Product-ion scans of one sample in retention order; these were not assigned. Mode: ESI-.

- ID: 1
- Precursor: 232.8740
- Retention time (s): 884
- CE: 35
MZ           Intensity
96.959       36
152.917      100
170.927      7
232.874      52

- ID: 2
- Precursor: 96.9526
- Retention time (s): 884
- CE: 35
MZ           Intensity
79.956       100

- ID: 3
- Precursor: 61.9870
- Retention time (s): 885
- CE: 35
MZ           Intensity
61.987       100
61.995       27

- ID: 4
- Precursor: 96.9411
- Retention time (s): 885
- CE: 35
MZ           Intensity
79.956       100

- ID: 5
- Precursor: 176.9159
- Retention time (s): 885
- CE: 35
MZ           Intensity
96.959       100

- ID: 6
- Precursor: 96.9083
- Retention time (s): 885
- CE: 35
MZ           Intensity
79.956       100

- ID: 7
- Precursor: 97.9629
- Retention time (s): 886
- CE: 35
MZ           Intensity
80.955       25
80.960       3
81.952       7
97.963       100

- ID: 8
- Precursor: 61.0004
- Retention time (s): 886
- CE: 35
MZ           Intensity
60.992       100

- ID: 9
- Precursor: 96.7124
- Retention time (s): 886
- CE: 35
MZ           Intensity
79.956       100

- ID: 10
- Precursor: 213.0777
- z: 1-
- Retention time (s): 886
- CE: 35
MZ           Intensity
63.961       10
64.969       21
92.049       3
93.053       4
136.043      2
141.000      3
142.004      4
147.100      7
149.115      11
213.078      100

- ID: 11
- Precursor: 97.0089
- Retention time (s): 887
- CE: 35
MZ           Intensity
79.956       100

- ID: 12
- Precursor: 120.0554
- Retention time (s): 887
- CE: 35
MZ           Intensity
51.907       1
61.987       2
65.013       2
79.029       3
96.950       3
97.947       4
115.112      2
120.055      100

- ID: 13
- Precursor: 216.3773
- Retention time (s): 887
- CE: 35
MZ           Intensity
96.959       83
136.939      100

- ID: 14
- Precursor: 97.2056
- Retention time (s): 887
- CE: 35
MZ           Intensity
79.956       100

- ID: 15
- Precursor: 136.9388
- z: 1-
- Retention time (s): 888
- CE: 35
MZ           Intensity
136.939      100

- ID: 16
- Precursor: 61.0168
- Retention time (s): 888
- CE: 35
MZ           Intensity
60.992       100

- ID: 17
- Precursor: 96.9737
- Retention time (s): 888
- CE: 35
MZ           Intensity
79.956       100

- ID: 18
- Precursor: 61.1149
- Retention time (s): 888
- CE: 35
MZ           Intensity
60.992       100

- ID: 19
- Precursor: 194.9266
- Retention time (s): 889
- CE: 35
MZ           Intensity
96.959       100

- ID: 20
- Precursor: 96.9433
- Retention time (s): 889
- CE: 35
MZ           Intensity
79.956       100

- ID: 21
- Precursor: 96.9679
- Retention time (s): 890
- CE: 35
MZ           Intensity
79.956       100

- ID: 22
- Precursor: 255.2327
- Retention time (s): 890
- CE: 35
MZ           Intensity
136.939      2
156.926      3
174.936      6
216.896      2
218.215      2
218.893      1
234.907      1
236.883      3
236.904      1
255.233      100

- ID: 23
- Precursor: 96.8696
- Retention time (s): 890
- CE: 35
MZ           Intensity
79.956       100

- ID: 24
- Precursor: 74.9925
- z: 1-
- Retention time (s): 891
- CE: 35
MZ           Intensity
59.966       1
74.993       100

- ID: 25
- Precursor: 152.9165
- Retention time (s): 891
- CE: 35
MZ           Intensity
152.917      100

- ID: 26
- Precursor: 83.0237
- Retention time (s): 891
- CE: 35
MZ           Intensity
64.007       1
65.013       2
66.958       1
75.107       1
80.941       1
83.024       100

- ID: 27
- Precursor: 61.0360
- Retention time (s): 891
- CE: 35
MZ           Intensity
60.992       100

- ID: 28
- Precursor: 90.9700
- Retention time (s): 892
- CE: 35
MZ           Intensity
50.002       10
59.966       2
64.018       2
68.988       1
74.989       11
90.970       100

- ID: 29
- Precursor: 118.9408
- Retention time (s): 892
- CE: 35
MZ           Intensity
95.951       27
118.941      100

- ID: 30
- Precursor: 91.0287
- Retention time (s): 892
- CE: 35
MZ           Intensity
50.002       23
59.966       4
64.018       4
65.013       3
74.989       24
75.961       5
91.029       100

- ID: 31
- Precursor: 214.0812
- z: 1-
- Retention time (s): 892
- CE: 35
MZ           Intensity
64.969       11
65.957       47
66.965       100
92.049       32
138.038      20
142.996      37
146.096      37
148.112      64
158.007      17
214.080      66

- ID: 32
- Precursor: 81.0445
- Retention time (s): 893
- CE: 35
MZ           Intensity
64.018       5
65.013       18
78.958       2
81.045       100

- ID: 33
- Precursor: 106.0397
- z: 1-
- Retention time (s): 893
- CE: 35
MZ           Intensity
59.995       1
64.018       11
65.013       15
79.029       1
106.040      100

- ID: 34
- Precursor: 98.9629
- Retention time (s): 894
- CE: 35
MZ           Intensity
81.952       23
98.963       100

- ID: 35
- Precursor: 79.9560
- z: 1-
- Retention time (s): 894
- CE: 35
MZ           Intensity
79.956       100

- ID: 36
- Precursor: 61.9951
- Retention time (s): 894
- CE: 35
MZ           Intensity
61.987       100
61.995       28

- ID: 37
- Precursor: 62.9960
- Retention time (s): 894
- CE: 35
MZ           Intensity
61.947       1
62.996       100

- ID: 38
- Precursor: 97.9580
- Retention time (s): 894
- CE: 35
MZ           Intensity
80.955       4
80.960       1
81.952       1
97.958       100

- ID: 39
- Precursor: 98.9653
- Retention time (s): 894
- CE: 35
MZ           Intensity
81.952       22
98.963       100

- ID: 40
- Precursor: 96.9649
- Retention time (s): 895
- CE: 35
MZ           Intensity
79.956       100

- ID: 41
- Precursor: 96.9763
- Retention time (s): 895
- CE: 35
MZ           Intensity
79.956       100

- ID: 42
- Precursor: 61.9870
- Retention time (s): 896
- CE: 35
MZ           Intensity
61.987       100
61.995       27

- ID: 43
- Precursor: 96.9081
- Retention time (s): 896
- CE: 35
MZ           Intensity
79.956       100

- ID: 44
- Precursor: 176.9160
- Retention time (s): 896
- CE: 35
MZ           Intensity
96.959       100
136.939      9
176.916      4

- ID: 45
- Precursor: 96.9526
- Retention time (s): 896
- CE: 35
MZ           Intensity
79.956       100

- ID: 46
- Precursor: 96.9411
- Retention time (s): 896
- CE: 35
MZ           Intensity
79.956       100

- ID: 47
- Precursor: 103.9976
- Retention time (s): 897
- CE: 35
MZ           Intensity
60.008       100
63.043       5
70.021       5
72.984       5
80.955       5

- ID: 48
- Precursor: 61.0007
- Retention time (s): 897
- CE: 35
MZ           Intensity
60.992       100

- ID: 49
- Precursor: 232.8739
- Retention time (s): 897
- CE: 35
MZ           Intensity
96.959       30
152.917      100
170.927      9
232.874      48

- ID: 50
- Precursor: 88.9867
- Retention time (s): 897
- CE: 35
MZ           Intensity
60.992       100
83.973       5
88.987       57

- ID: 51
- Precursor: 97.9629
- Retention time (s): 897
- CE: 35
MZ           Intensity
80.955       22
80.960       4
81.952       8
97.963       100

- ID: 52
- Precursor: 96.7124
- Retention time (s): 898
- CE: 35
MZ           Intensity
79.956       100

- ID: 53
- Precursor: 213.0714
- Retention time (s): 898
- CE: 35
MZ           Intensity
63.961       45
64.969       100
92.049       13
93.053       18
136.043      11
141.000      17
142.004      19
147.100      34
149.115      57
157.015      10

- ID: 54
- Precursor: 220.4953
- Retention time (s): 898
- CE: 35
MZ           Intensity
59.061       14
74.087       12
98.955       23
138.936      100
139.935      14
140.932      78
140.939      13

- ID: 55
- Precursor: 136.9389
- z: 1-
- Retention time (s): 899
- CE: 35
MZ           Intensity
136.939      100

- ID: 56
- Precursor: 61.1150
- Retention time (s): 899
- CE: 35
MZ           Intensity
60.992       100

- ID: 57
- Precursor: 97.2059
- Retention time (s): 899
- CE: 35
MZ           Intensity
79.956       100

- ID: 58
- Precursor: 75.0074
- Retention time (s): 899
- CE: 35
MZ           Intensity
74.993       100

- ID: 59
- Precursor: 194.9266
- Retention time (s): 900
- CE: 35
MZ           Intensity
96.959       100

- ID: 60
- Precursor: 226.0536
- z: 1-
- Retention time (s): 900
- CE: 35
MZ           Intensity
57.033       95
92.049       5
141.001      28
152.916      11
156.011      100
226.054      53

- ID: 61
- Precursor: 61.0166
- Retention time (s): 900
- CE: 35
MZ           Intensity
60.992       100

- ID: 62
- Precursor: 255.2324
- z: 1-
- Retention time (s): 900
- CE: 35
MZ           Intensity
96.959       1
136.939      1
156.926      1
174.936      3
236.883      2
255.233      100

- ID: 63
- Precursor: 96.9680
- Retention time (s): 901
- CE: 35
MZ           Intensity
79.956       100

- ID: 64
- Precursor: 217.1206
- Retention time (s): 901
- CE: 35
MZ           Intensity
96.959       80
136.939      100
137.940      5

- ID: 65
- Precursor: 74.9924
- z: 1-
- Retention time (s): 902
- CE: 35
MZ           Intensity
74.993       100

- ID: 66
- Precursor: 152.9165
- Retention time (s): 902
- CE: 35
MZ           Intensity
152.916      100
152.970      1

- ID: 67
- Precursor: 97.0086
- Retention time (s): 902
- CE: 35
MZ           Intensity
79.956       100

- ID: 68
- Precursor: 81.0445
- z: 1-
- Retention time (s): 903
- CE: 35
MZ           Intensity
64.018       5
65.013       17
78.958       2
81.045       100

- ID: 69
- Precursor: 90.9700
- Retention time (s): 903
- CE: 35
MZ           Intensity
50.002       4
54.944       1
64.018       1
69.988       1
74.990       9
83.943       1
90.970       100

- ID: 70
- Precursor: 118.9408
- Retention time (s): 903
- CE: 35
MZ           Intensity
95.951       29
118.941      100

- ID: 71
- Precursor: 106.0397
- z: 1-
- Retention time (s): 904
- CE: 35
MZ           Intensity
59.995       1
64.018       10
65.013       15
106.040      100

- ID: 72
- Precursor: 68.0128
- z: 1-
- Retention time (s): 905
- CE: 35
MZ           Intensity
50.002       37
65.997       2
68.013       100

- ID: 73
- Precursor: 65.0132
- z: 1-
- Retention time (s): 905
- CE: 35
MZ           Intensity
63.961       1
64.005       2
64.969       1
65.013       100

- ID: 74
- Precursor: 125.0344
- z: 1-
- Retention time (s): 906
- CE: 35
MZ           Intensity
57.015       88
62.963       64
63.983       83
70.080       93
104.903      77
109.964      72
125.035      100

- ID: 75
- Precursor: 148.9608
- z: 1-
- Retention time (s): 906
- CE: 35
MZ           Intensity
74.993       54
106.040      5
148.961      100

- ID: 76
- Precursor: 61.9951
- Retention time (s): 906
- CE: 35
MZ           Intensity
61.987       100
61.995       25

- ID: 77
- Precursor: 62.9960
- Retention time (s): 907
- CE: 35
MZ           Intensity
62.996       100

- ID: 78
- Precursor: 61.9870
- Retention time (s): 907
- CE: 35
MZ           Intensity
61.987       100
61.995       25

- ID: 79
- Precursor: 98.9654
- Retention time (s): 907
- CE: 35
MZ           Intensity
81.952       23
98.963       100

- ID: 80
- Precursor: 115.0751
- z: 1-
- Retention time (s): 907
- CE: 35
MZ           Intensity
59.012       7
63.891       5
71.013       19
71.049       18
73.039       25
74.993       21
92.879       5
97.930       6
112.086      5
115.075      100

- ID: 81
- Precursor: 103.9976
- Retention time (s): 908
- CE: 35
MZ           Intensity
56.310       7
60.008       100
62.364       7
66.535       7
69.462       7
70.260       7
72.515       6
80.627       7

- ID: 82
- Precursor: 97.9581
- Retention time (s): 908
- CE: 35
MZ           Intensity
80.955       4
80.960       1
81.952       1
97.958       100

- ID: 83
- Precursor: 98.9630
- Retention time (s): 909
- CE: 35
MZ           Intensity
81.952       22
98.963       100

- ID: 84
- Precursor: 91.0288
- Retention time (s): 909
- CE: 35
MZ           Intensity
50.002       20
65.013       3
74.990       38
91.029       100

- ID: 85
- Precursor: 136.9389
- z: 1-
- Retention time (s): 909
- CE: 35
MZ           Intensity
136.862      1
136.939      100

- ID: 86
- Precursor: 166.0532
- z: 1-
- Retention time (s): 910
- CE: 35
MZ           Intensity
79.956       42
80.964       5
124.050      3
166.053      100

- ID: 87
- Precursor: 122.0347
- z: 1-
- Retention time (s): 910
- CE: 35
MZ           Intensity
67.029       13
75.029       9
79.029       41
81.044       11
82.016       16
94.028       14
101.012      9
103.936      12
104.949      12
122.035      100

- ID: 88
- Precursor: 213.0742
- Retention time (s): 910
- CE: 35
MZ           Intensity
63.961       10
64.969       20
92.049       3
93.053       3
136.043      3
141.001      3
142.004      5
147.100      7
149.115      12
213.078      100

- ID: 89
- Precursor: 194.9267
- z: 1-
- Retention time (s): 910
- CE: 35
MZ           Intensity
96.959       100
136.939      61
194.930      62

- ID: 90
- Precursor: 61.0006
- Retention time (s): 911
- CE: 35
MZ           Intensity
60.992       100

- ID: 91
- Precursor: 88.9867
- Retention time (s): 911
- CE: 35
MZ           Intensity
60.992       100
68.074       11
75.880       11
88.987       58

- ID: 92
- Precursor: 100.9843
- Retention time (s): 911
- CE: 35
MZ           Intensity
56.995       69
58.027       17
58.029       77
58.981       24
60.992       39
68.006       21
74.993       100
94.048       23
98.093       21

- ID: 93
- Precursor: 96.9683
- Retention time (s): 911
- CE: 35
MZ           Intensity
79.956       100

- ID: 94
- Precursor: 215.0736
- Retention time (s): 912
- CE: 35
MZ           Intensity
65.957       11
66.965       22
93.053       4
142.996      4
144.000      5
144.008      5
147.100      9
148.961      5
149.115      14
215.074      100

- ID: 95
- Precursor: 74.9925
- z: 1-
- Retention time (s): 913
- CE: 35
MZ           Intensity
74.993       100

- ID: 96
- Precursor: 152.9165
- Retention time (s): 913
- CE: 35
MZ           Intensity
78.958       1
152.917      100

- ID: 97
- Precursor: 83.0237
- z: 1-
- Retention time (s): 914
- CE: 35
MZ           Intensity
57.032       1
65.013       1
67.101       1
69.976       1
79.890       1
83.024       100

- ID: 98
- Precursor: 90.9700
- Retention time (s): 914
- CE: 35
MZ           Intensity
50.002       2
59.966       1
74.989       7
89.012       1
90.970       100

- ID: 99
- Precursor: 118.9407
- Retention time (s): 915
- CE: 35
MZ           Intensity
95.951       29
118.941      100

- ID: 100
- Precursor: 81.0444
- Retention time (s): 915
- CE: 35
MZ           Intensity
64.018       5
65.013       17
78.958       2
81.045       100

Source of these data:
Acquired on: Q Exactive
Time: 48 hours
Treatment: 13C7,15N-labelled homarine
Setting: Puget Sound seawater, 8 m depth, summer
Dose: 90 nM
Material: marine particulate matter on filter
Method: HILIC negative mode DDA
Latitude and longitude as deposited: 48.15 N, 123.01 W
Title: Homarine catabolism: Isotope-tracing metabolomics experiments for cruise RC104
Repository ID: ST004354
